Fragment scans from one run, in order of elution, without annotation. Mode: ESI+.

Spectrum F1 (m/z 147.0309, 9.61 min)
picco 56.965: 52 | picco 91.052: 78 | picco 105.065: 32 | picco 115.999: 44 | picco 119.066: 31 | picco 119.083: 58 | picco 122.017: 32 | picco 123.963: 107 | picco 124.013: 1000 | picco 134.011: 37 | picco 142.026: 111 | picco 147.031: 147

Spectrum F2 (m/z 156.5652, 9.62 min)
picco 53.939: 132 | picco 55.055: 93 | picco 56.965: 98 | picco 57.070: 122 | picco 58.065: 51 | picco 59.050: 82 | picco 69.070: 276 | picco 71.086: 263 | picco 72.081: 86 | picco 72.937: 103 | picco 73.938: 53 | picco 74.938: 482 | picco 83.085: 67 | picco 85.075: 58 | picco 91.055: 61 | picco 92.945: 124 | picco 97.061: 57 | picco 97.097: 149 | picco 111.076: 59 | picco 111.113: 70 | picco 113.960: 100 | picco 114.088: 59 | picco 114.964: 63 | picco 115.961: 1000 | picco 126.954: 96 | picco 133.974: 215 | picco 139.112: 56 | picco 144.966: 51

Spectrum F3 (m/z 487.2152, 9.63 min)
picco 55.055: 12 | picco 70.065: 41 | picco 72.081: 54 | picco 83.049: 9 | picco 84.043: 10 | picco 84.080: 45 | picco 86.095: 141 | picco 87.098: 12 | picco 90.974: 32 | picco 100.071: 12 | picco 104.102: 14 | picco 106.024: 27 | picco 110.067: 12 | picco 120.042: 12 | picco 120.078: 25 | picco 120.963: 9 | picco 124.998: 25 | picco 136.076: 10 | picco 184.073: 189 | picco 220.934: 13 | picco 282.905: 12 | picco 325.162: 12 | picco 350.892: 17 | picco 357.202: 20 | picco 357.239: 18 | picco 389.111: 17 | picco 469.204: 52 | picco 487.215: 1000

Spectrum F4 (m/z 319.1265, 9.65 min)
picco 70.065: 77 | picco 72.081: 43 | picco 81.069: 53 | picco 84.080: 43 | picco 86.095: 110 | picco 91.052: 51 | picco 92.047: 36 | picco 99.076: 87 | picco 120.042: 298 | picco 120.985: 31 | picco 121.062: 30 | picco 136.076: 50 | picco 138.016: 128 | picco 160.076: 120 | picco 172.073: 185 | picco 184.073: 118 | picco 210.052: 31 | picco 220.097: 45 | picco 242.079: 37 | picco 255.074: 130 | picco 287.100: 1000 | picco 287.139: 52 | picco 319.127: 244

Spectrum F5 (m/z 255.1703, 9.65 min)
picco 55.055: 26 | picco 58.065: 39 | picco 67.054: 25 | picco 69.070: 30 | picco 70.065: 29 | picco 72.081: 30 | picco 81.069: 48 | picco 84.080: 65 | picco 84.959: 26 | picco 86.095: 37 | picco 93.066: 26 | picco 95.082: 32 | picco 115.036: 60 | picco 116.039: 25 | picco 123.114: 27 | picco 124.118: 49 | picco 165.139: 35 | picco 167.154: 28 | picco 186.912: 38 | picco 193.134: 323 | picco 193.170: 37 | picco 211.144: 694 | picco 213.051: 25 | picco 213.124: 29 | picco 223.144: 26 | picco 223.180: 37 | picco 237.159: 28 | picco 255.170: 1000

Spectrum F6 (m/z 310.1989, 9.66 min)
picco 55.055: 17 | picco 70.065: 58 | picco 72.081: 32 | picco 81.033: 16 | picco 83.049: 29 | picco 84.080: 51 | picco 86.095: 60 | picco 92.047: 46 | picco 105.029: 19 | picco 109.024: 20 | picco 112.083: 21 | picco 120.042: 392 | picco 120.078: 27 | picco 121.026: 37 | picco 121.045: 55 | picco 121.062: 61 | picco 136.039: 21 | picco 136.076: 16 | picco 136.931: 21 | picco 138.091: 15 | picco 154.942: 52 | picco 172.952: 125 | picco 184.073: 52 | picco 190.963: 31 | picco 195.968: 17 | picco 265.097: 16 | picco 293.092: 34 | picco 310.199: 1000

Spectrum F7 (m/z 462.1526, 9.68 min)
picco 55.055: 236 | picco 81.033: 33 | picco 83.049: 922 | picco 86.095: 94 | picco 97.024: 278 | picco 101.055: 217 | picco 107.044: 53 | picco 109.024: 46 | picco 121.062: 1000 | picco 122.057: 202 | picco 127.037: 104 | picco 138.091: 382 | picco 184.073: 110 | picco 227.091: 157

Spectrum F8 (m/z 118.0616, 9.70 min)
picco 53.039: 65 | picco 58.065: 879 | picco 59.073: 1000 | picco 62.073: 36 | picco 72.081: 115 | picco 76.933: 46 | picco 91.052: 110 | picco 95.046: 42 | picco 100.108: 125 | picco 118.062: 782

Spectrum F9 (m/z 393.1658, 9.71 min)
picco 72.081: 43 | picco 81.069: 142 | picco 84.080: 46 | picco 86.095: 121 | picco 109.061: 100 | picco 120.042: 847 | picco 121.026: 45 | picco 184.073: 112 | picco 246.113: 1000

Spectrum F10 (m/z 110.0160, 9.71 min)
picco 56.058: 33 | picco 67.054: 260 | picco 68.058: 409 | picco 77.999: 136 | picco 81.069: 39 | picco 82.065: 117 | picco 82.073: 130 | picco 87.002: 1000 | picco 92.047: 35 | picco 96.006: 101

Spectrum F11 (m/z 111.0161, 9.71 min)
picco 53.039: 44 | picco 55.018: 92 | picco 55.055: 219 | picco 69.034: 51 | picco 69.070: 99 | picco 81.069: 49 | picco 83.049: 114 | picco 88.002: 1000 | picco 91.052: 75 | picco 93.067: 185 | picco 97.005: 458

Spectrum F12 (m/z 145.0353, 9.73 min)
picco 62.929: 58 | picco 78.997: 39 | picco 84.959: 52 | picco 86.095: 107 | picco 93.033: 39 | picco 97.003: 58 | picco 105.065: 35 | picco 121.964: 221 | picco 122.017: 1000 | picco 145.035: 64

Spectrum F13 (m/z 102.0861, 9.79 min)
picco 56.050: 15 | picco 56.965: 257 | picco 57.070: 9 | picco 58.066: 227 | picco 60.045: 24 | picco 60.958: 8 | picco 70.013: 41 | picco 74.060: 47 | picco 74.097: 36 | picco 79.018: 176 | picco 84.080: 11 | picco 85.027: 14 | picco 87.066: 74 | picco 88.021: 65 | picco 97.003: 20 | picco 102.086: 1000

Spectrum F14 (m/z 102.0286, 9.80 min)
picco 56.050: 60 | picco 56.965: 1000 | picco 57.070: 40 | picco 58.065: 790 | picco 59.073: 31 | picco 60.045: 96 | picco 60.958: 37 | picco 70.013: 194 | picco 72.081: 33 | picco 74.060: 257 | picco 74.097: 178 | picco 79.018: 667 | picco 84.043: 34 | picco 84.080: 64 | picco 85.027: 51 | picco 87.066: 257 | picco 88.021: 318 | picco 97.003: 71

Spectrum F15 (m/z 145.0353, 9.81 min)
picco 62.929: 78 | picco 78.997: 35 | picco 84.958: 72 | picco 86.095: 120 | picco 97.003: 55 | picco 104.003: 33 | picco 121.964: 216 | picco 122.017: 1000 | picco 128.105: 30 | picco 145.035: 83

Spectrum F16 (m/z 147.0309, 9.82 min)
picco 64.927: 33 | picco 91.052: 83 | picco 105.065: 59 | picco 119.066: 71 | picco 119.083: 104 | picco 123.963: 129 | picco 124.013: 1000 | picco 142.026: 86 | picco 147.031: 135

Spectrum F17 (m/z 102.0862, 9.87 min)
picco 56.050: 12 | picco 56.965: 270 | picco 57.070: 15 | picco 58.065: 197 | picco 60.045: 21 | picco 60.081: 9 | picco 70.013: 45 | picco 74.060: 49 | picco 74.097: 41 | picco 79.018: 162 | picco 84.080: 10 | picco 85.027: 13 | picco 87.066: 70 | picco 88.021: 72 | picco 97.003: 15 | picco 102.086: 1000

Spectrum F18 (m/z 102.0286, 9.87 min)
picco 56.050: 50 | picco 56.965: 1000 | picco 57.070: 33 | picco 58.065: 783 | picco 60.045: 96 | picco 60.958: 40 | picco 70.013: 167 | picco 74.060: 218 | picco 74.097: 146 | picco 79.018: 596 | picco 84.080: 59 | picco 85.027: 40 | picco 87.066: 231 | picco 88.021: 237 | picco 97.003: 47

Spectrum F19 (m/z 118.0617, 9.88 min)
picco 53.039: 91 | picco 58.065: 852 | picco 59.073: 1000 | picco 62.074: 60 | picco 72.081: 84 | picco 91.052: 125 | picco 95.046: 61 | picco 100.108: 118 | picco 118.062: 626

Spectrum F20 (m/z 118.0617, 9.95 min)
picco 53.039: 53 | picco 58.065: 872 | picco 59.073: 1000 | picco 62.073: 60 | picco 72.081: 97 | picco 76.933: 44 | picco 91.052: 90 | picco 95.046: 38 | picco 100.108: 134 | picco 118.062: 682

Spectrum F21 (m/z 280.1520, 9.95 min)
picco 85.027: 98 | picco 118.062: 1000 | picco 130.064: 44 | picco 144.081: 655 | picco 160.076: 46 | picco 280.152: 854

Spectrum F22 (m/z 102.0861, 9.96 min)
picco 56.050: 17 | picco 56.965: 250 | picco 57.070: 14 | picco 58.065: 204 | picco 60.045: 26 | picco 70.013: 40 | picco 74.060: 48 | picco 74.097: 29 | picco 79.018: 148 | picco 84.080: 10 | picco 85.027: 12 | picco 87.066: 59 | picco 88.021: 63 | picco 97.003: 16 | picco 102.086: 1000

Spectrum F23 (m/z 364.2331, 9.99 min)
picco 56.050: 63 | picco 59.049: 38 | picco 70.065: 72 | picco 72.045: 34 | picco 72.081: 35 | picco 81.069: 58 | picco 86.095: 81 | picco 87.042: 45 | picco 98.092: 1000 | picco 144.102: 44 | picco 156.138: 48 | picco 184.073: 85 | picco 202.144: 564 | picco 247.087: 365 | picco 260.186: 126 | picco 318.124: 105 | picco 346.119: 67 | picco 364.233: 596

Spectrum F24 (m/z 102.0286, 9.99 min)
picco 56.050: 46 | picco 56.965: 1000 | picco 57.070: 50 | picco 58.065: 790 | picco 60.045: 98 | picco 70.013: 124 | picco 72.081: 35 | picco 74.060: 209 | picco 74.097: 138 | picco 78.997: 32 | picco 79.018: 513 | picco 84.080: 44 | picco 87.066: 237 | picco 88.021: 265 | picco 97.003: 57

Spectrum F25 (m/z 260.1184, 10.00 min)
picco 118.062: 154 | picco 143.060: 458 | picco 260.118: 1000

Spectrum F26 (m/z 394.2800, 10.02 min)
picco 56.050: 60 | picco 59.049: 39 | picco 70.065: 78 | picco 81.069: 55 | picco 84.080: 31 | picco 86.095: 85 | picco 87.042: 31 | picco 98.092: 1000 | picco 116.104: 50 | picco 156.138: 60 | picco 174.149: 218 | picco 184.073: 117 | picco 202.144: 337 | picco 232.191: 35 | picco 260.186: 46 | picco 318.228: 40 | picco 394.280: 772

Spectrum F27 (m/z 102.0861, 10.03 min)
picco 56.050: 15 | picco 56.965: 273 | picco 57.070: 10 | picco 58.065: 213 | picco 60.045: 23 | picco 60.081: 9 | picco 60.958: 9 | picco 70.013: 37 | picco 74.060: 59 | picco 74.097: 37 | picco 79.018: 149 | picco 84.080: 14 | picco 85.027: 12 | picco 87.066: 69 | picco 88.021: 86 | picco 97.003: 12 | picco 102.086: 1000

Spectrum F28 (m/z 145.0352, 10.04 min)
picco 60.987: 38 | picco 62.929: 86 | picco 78.997: 52 | picco 84.958: 66 | picco 86.095: 109 | picco 91.052: 46 | picco 97.003: 59 | picco 103.950: 40 | picco 104.003: 33 | picco 105.065: 123 | picco 117.066: 104 | picco 121.964: 253 | picco 122.017: 1000 | picco 128.105: 38 | picco 130.077: 86 | picco 140.030: 31 | picco 145.035: 59

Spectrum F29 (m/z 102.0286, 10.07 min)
picco 56.050: 53 | picco 56.965: 1000 | picco 57.070: 33 | picco 58.065: 708 | picco 60.045: 120 | picco 70.013: 174 | picco 72.081: 34 | picco 74.060: 199 | picco 74.097: 111 | picco 79.018: 657 | picco 84.080: 42 | picco 85.027: 49 | picco 87.066: 277 | picco 88.021: 306 | picco 97.003: 37

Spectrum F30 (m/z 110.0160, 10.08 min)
picco 67.055: 34 | picco 68.058: 33 | picco 77.999: 164 | picco 82.065: 102 | picco 87.002: 1000 | picco 92.047: 42 | picco 96.006: 90

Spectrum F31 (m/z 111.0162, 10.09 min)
picco 53.039: 45 | picco 55.018: 94 | picco 55.055: 175 | picco 69.034: 59 | picco 69.070: 113 | picco 83.049: 74 | picco 83.060: 39 | picco 83.085: 34 | picco 88.002: 1000 | picco 91.052: 107 | picco 93.067: 216 | picco 97.005: 456 | picco 111.016: 35

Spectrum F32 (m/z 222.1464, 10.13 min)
picco 100.035: 30 | picco 105.065: 1000 | picco 122.094: 48 | picco 204.102: 539 | picco 222.146: 583

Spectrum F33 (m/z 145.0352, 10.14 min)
picco 62.929: 61 | picco 78.997: 30 | picco 84.958: 46 | picco 86.095: 86 | picco 93.033: 34 | picco 97.003: 65 | picco 105.065: 34 | picco 117.066: 32 | picco 121.963: 184 | picco 122.017: 1000 | picco 145.035: 74

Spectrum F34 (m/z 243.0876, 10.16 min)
picco 145.076: 12 | picco 172.087: 334 | picco 190.097: 13 | picco 198.066: 115 | picco 200.082: 55 | picco 216.077: 261 | picco 243.088: 1000

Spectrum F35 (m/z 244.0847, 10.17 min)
picco 146.079: 38 | picco 171.075: 41 | picco 172.087: 264 | picco 173.090: 1000 | picco 198.066: 38 | picco 199.070: 299 | picco 201.085: 159 | picco 216.077: 121 | picco 217.080: 822

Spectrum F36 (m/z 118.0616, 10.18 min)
picco 53.039: 128 | picco 58.065: 806 | picco 59.073: 1000 | picco 72.081: 109 | picco 76.933: 34 | picco 91.052: 96 | picco 95.046: 92 | picco 100.108: 126 | picco 118.062: 848

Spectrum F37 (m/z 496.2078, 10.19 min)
picco 86.095: 38 | picco 184.073: 46 | picco 219.113: 24 | picco 261.126: 114 | picco 274.134: 116 | picco 302.129: 21 | picco 333.147: 121 | picco 334.155: 578 | picco 376.166: 36 | picco 496.208: 1000

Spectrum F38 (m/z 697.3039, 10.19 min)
picco 55.055: 242 | picco 67.054: 261 | picco 69.034: 54 | picco 81.069: 42 | picco 83.049: 115 | picco 85.027: 77 | picco 85.064: 76 | picco 86.095: 58 | picco 93.067: 81 | picco 95.046: 352 | picco 95.082: 227 | picco 97.024: 105 | picco 109.097: 1000 | picco 113.056: 136 | picco 119.083: 61 | picco 120.042: 41 | picco 120.063: 55 | picco 136.062: 451 | picco 137.096: 207 | picco 155.107: 197 | picco 162.041: 344 | picco 173.117: 204 | picco 184.073: 72 | picco 221.117: 50 | picco 239.128: 58 | picco 269.138: 204 | picco 281.099: 425 | picco 287.149: 588

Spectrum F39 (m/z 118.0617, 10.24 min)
picco 53.039: 58 | picco 58.065: 909 | picco 59.073: 1000 | picco 62.074: 63 | picco 72.081: 95 | picco 91.052: 90 | picco 95.046: 69 | picco 100.108: 139 | picco 118.062: 620

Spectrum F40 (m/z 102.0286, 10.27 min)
picco 56.050: 80 | picco 56.965: 1000 | picco 57.070: 44 | picco 58.065: 827 | picco 60.045: 99 | picco 60.958: 47 | picco 70.013: 166 | picco 72.081: 50 | picco 74.060: 255 | picco 74.097: 167 | picco 79.018: 662 | picco 84.080: 45 | picco 85.027: 50 | picco 87.066: 322 | picco 88.021: 326 | picco 97.003: 37

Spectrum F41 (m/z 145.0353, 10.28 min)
picco 60.987: 50 | picco 62.929: 73 | picco 78.997: 43 | picco 84.958: 65 | picco 86.095: 95 | picco 97.003: 92 | picco 104.003: 37 | picco 117.066: 48 | picco 121.963: 289 | picco 122.017: 1000 | picco 128.105: 39 | picco 145.035: 108

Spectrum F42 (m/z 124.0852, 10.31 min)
picco 59.928: 10 | picco 59.944: 19 | picco 67.054: 12 | picco 68.050: 11 | picco 78.034: 16 | picco 80.049: 147 | picco 82.064: 11 | picco 82.073: 29 | picco 83.060: 85 | picco 96.041: 261 | picco 96.077: 31 | picco 96.085: 13 | picco 106.069: 12 | picco 107.056: 22 | picco 112.035: 190 | picco 124.085: 1000

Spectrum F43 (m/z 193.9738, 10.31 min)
picco 58.065: 245 | picco 107.044: 90 | picco 135.043: 1000

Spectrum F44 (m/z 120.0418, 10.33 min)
picco 65.039: 241 | picco 91.052: 42 | picco 92.047: 1000 | picco 93.066: 47 | picco 102.086: 40 | picco 103.049: 174 | picco 120.042: 845

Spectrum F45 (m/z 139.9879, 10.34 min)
picco 57.935: 45 | picco 74.097: 1000 | picco 96.075: 30 | picco 114.086: 112 | picco 116.968: 131

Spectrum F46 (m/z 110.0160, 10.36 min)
picco 55.055: 31 | picco 67.054: 157 | picco 68.058: 232 | picco 77.999: 123 | picco 82.065: 77 | picco 82.073: 100 | picco 87.002: 1000 | picco 92.047: 43 | picco 96.006: 87 | picco 110.016: 38

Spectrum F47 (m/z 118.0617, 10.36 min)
picco 53.039: 86 | picco 58.065: 836 | picco 59.073: 1000 | picco 62.074: 57 | picco 72.081: 71 | picco 76.933: 46 | picco 91.052: 78 | picco 95.046: 40 | picco 100.108: 116 | picco 118.062: 513

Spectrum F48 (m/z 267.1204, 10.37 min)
picco 69.070: 923 | picco 70.065: 337 | picco 70.073: 445 | picco 81.069: 155 | picco 84.080: 284 | picco 95.082: 115 | picco 121.048: 856 | picco 122.045: 194 | picco 122.052: 585 | picco 152.057: 225 | picco 153.060: 137 | picco 180.034: 685 | picco 181.030: 187 | picco 181.037: 705 | picco 183.021: 148 | picco 184.024: 136 | picco 193.084: 1000 | picco 198.044: 416 | picco 199.048: 452 | picco 209.117: 163 | picco 210.044: 175 | picco 211.048: 254 | picco 214.097: 126 | picco 220.906: 129 | picco 235.180: 244 | picco 249.100: 709 | picco 249.149: 123 | picco 267.120: 760

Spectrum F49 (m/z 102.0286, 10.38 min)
picco 56.050: 61 | picco 56.965: 1000 | picco 57.070: 39 | picco 58.065: 839 | picco 59.073: 38 | picco 60.045: 97 | picco 60.958: 39 | picco 70.013: 201 | picco 72.081: 36 | picco 74.060: 216 | picco 74.097: 153 | picco 79.018: 627 | picco 84.080: 63 | picco 85.027: 62 | picco 87.066: 308 | picco 88.021: 338 | picco 97.003: 62

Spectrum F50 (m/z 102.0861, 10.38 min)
picco 56.050: 10 | picco 56.965: 255 | picco 57.070: 9 | picco 58.065: 216 | picco 59.073: 8 | picco 60.045: 30 | picco 70.013: 37 | picco 72.081: 8 | picco 74.060: 54 | picco 74.097: 37 | picco 79.018: 153 | picco 84.080: 14 | picco 85.027: 14 | picco 87.066: 74 | picco 88.021: 84 | picco 97.003: 10 | picco 102.086: 1000

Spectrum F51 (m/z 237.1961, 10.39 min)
picco 69.070: 70 | picco 81.069: 22 | picco 82.065: 63 | picco 84.080: 533 | picco 86.095: 294 | picco 96.041: 38 | picco 110.056: 24 | picco 122.057: 382 | picco 136.112: 29 | picco 152.107: 95 | picco 154.123: 28 | picco 164.107: 693 | picco 192.175: 24 | picco 219.186: 58 | picco 220.170: 425 | picco 237.196: 1000

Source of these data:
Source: Caenorhabditis elegans
Acquired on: Q Exactive HF
Study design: Comparative metabolomics of C. elegans mutants lacking lysosome-related organelles (glo-1) or carboxylesterases (cest genes) against wild type, to find which modular ascarosides and glucosides depend on them. Worm body (endo) and spent medium (exo) extracts were analysed.
Sample: material: worm body (endo-metabolome); method: positive ion mode; genotype: cest-33 mutant
Title: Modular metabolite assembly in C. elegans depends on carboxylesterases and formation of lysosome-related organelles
